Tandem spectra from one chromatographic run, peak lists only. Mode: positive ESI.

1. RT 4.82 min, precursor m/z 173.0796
peak m/z intensité
1 114.091 7
2 116.999 5
3 122.021 16
4 132.006 9
5 137.098 11
6 150.016 26
7 150.992 9
8 154.087 10
9 155.001 11
10 155.109 14
11 161.066 8
12 167.950 6
13 173.079 100

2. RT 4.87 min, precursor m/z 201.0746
peak m/z intensité
1 83.083 9
2 112.030 10
3 117.953 9
4 117.999 5
5 129.129 9
6 135.966 11
7 139.099 14
8 178.113 14
9 188.022 14
10 195.989 11
11 201.075 100

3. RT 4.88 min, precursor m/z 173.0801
peak m/z intensité
1 120.021 6
2 123.071 13
3 130.999 11
4 133.007 10
5 149.013 38
6 149.942 14
7 150.021 57
8 151.938 22
9 152.062 21
10 154.090 10
11 167.012 11
12 173.080 100

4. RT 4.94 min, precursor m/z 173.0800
peak m/z intensité
1 97.103 4
2 116.068 4
3 129.995 4
4 132.009 9
5 143.041 6
6 149.942 5
7 150.015 14
8 151.940 3
9 153.024 6
10 173.078 100

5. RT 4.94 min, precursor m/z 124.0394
peak m/z intensité
1 80.050 4
2 124.040 100

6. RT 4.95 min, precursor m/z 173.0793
peak m/z intensité
1 102.997 7
2 105.069 6
3 122.020 16
4 130.060 7
5 131.005 6
6 131.022 6
7 132.006 12
8 149.938 9
9 150.016 56
10 151.061 7
11 155.109 6
12 157.132 3
13 161.027 7
14 173.080 100

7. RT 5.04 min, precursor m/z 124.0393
peak m/z intensité
1 110.043 9
2 124.039 100

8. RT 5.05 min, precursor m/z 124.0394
peak m/z intensité
1 80.048 4
2 124.040 100

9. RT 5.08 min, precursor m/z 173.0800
peak m/z intensité
1 121.005 7
2 131.923 4
3 150.013 30
4 150.089 4
5 154.955 4
6 155.978 6
7 173.081 100

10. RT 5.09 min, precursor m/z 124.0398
peak m/z intensité
1 84.957 11
2 124.040 100

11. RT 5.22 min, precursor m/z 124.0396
peak m/z intensité
1 80.040 4
2 124.040 100

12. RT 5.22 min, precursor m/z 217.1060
peak m/z intensité
1 119.094 12
2 142.121 6
3 143.995 10
4 149.013 6
5 158.018 13
6 167.027 12
7 168.042 8
8 169.952 8
9 199.091 10
10 201.110 8
11 202.147 8
12 208.105 4
13 217.107 100

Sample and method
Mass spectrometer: maXis
Method: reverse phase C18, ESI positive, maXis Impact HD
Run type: blank
Project: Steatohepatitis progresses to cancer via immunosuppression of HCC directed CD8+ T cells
